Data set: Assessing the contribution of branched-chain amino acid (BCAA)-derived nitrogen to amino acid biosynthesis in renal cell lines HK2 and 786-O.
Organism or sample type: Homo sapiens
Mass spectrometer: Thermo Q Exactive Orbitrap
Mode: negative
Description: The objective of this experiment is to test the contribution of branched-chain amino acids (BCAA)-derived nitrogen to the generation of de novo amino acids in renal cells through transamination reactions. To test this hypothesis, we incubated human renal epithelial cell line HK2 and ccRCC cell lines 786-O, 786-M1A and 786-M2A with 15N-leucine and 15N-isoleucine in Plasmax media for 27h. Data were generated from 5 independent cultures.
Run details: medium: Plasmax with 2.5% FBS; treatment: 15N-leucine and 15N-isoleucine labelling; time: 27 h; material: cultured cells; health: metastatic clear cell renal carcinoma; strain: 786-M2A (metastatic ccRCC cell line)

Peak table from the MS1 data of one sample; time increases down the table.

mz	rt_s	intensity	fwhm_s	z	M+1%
184.967	489	1.7e5	81	-	-
252.883	489	1.6e5	94	-	-
219.143	491	5.4e4	20	-	-
129.092	493	6.3e5	19	-	-
146.965	493	3.9e5	6	-	-
127.897	493	2.8e5	42	-	-
223.798	493	2.7e5	75	-	-
76.970	493	2.7e5	15	-	-
332.859	493	8.4e4	58	-	-
192.911	493	7.0e4	62	-	-
154.947	494	6.8e5	19	-	-
102.056	494	4.0e5	8	-	-
221.800	494	2.1e5	66	-	-
225.795	494	1.7e5	62	-	-
312.010	495	5.9e4	47	-	-
85.029	496	3.1e5	11	-	-
334.896	496	2.0e5	46	-	-
142.917	496	8.8e4	62	-	-
94.993	496	7.2e4	14	-	-
272.883	498	2.7e5	98	-	-
141.092	498	1.1e5	196	-	-
102.056	500	3.7e5	6	-	-
140.978	500	9.4e4	76	-	-
174.961	500	7.6e4	44	-	-
227.793	500	5.4e4	62	-	-
125.900	502	6.4e5	88	-	-
228.931	502	4.2e5	49	-	-
213.185	502	6.9e4	102	-	-
95.980	503	4.0e5	88	-	-
313.930	503	2.6e5	54	-	-
310.901	503	1.7e5	57	-	-
122.967	503	1.4e5	80	-	-
312.914	503	8.9e4	46	-	-
275.053	504	1.1e5	32	-	-
268.924	504	8.1e4	52	-	-
155.946	504	8.0e4	53	-	-
121.029	505	8.1e5	98	-	-
89.024	505	3.4e5	64	-	-
76.970	505	2.6e5	9	-	-
78.919	505	1.5e5	30	-	-
219.183	505	8.4e4	70	-	-
132.867	507	6.3e5	19	-	-
103.999	507	4.5e5	24	-	-
93.019	507	1.3e5	94	-	-
156.943	507	1.3e5	65	-	-
213.078	507	1.2e5	200	-	-
400.867	507	1.1e5	46	-	-
102.056	508	3.5e5	5	-	-
216.035	508	1.2e5	34	-	-
167.057	508	1.1e5	189	-	-
222.914	508	7.2e4	46	-	-
302.072	508	7.0e4	32	-	-
262.907	508	6.5e4	42	-	-
328.878	508	6.2e4	43	-	-
217.029	509	5.4e5	37	-	-
162.960	509	2.9e5	60	-	-
114.056	509	2.8e5	5	-	-
294.903	509	1.7e5	49	-	-
273.882	509	6.6e4	46	-	-
254.881	510	1.5e5	93	-	-
239.076	510	6.0e4	30	-	-
196.902	510	5.5e4	38	-	-
178.815	512	2.4e5	119	-	-
115.040	512	2.3e5	14	-	-
80.917	512	1.9e5	46	-	-
292.891	512	9.8e4	46	-	-
117.928	512	8.1e4	57	-	-
265.147	512	7.5e4	112	-	-
132.923	512	6.8e4	68	-	-
103.999	513	4.9e5	15	-	-
89.024	513	4.4e5	9	-	-
90.971	513	4.2e5	33	-	-
102.056	513	3.7e5	6	-	-
85.029	513	3.1e5	14	-	-
105.936	513	2.8e5	23	-	-
76.970	513	2.5e5	16	-	-
114.936	513	2.1e5	87	-	-
176.817	513	1.8e5	122	-	-
140.919	513	8.7e4	71	-	-
134.973	513	5.5e4	54	-	-
272.921	513	5.4e4	39	-	-
188.939	514	1.6e5	60	-	-
108.021	514	5.3e4	67	-	-
244.170	516	6.9e4	89	-	-
129.092	517	6.3e5	29	-	-
135.045	517	2.3e5	269	1	8
114.056	518	3.0e5	15	-	-
134.047	518	1.1e5	108	-	-
211.001	518	8.7e4	16	-	-
206.949	518	8.6e4	62	-	-
84.009	519	4.4e5	22	1	3
96.977	519	2.7e5	38	-	-
214.832	521	4.7e5	142	-	-
212.834	521	4.5e5	145	-	-
90.971	521	4.3e5	6	-	-
80.917	521	1.9e5	14	-	-
168.050	521	1.1e5	185	-	-
94.993	521	7.8e4	9	-	-
177.091	522	9.5e4	195	-	-
243.054	523	5.9e4	32	-	-
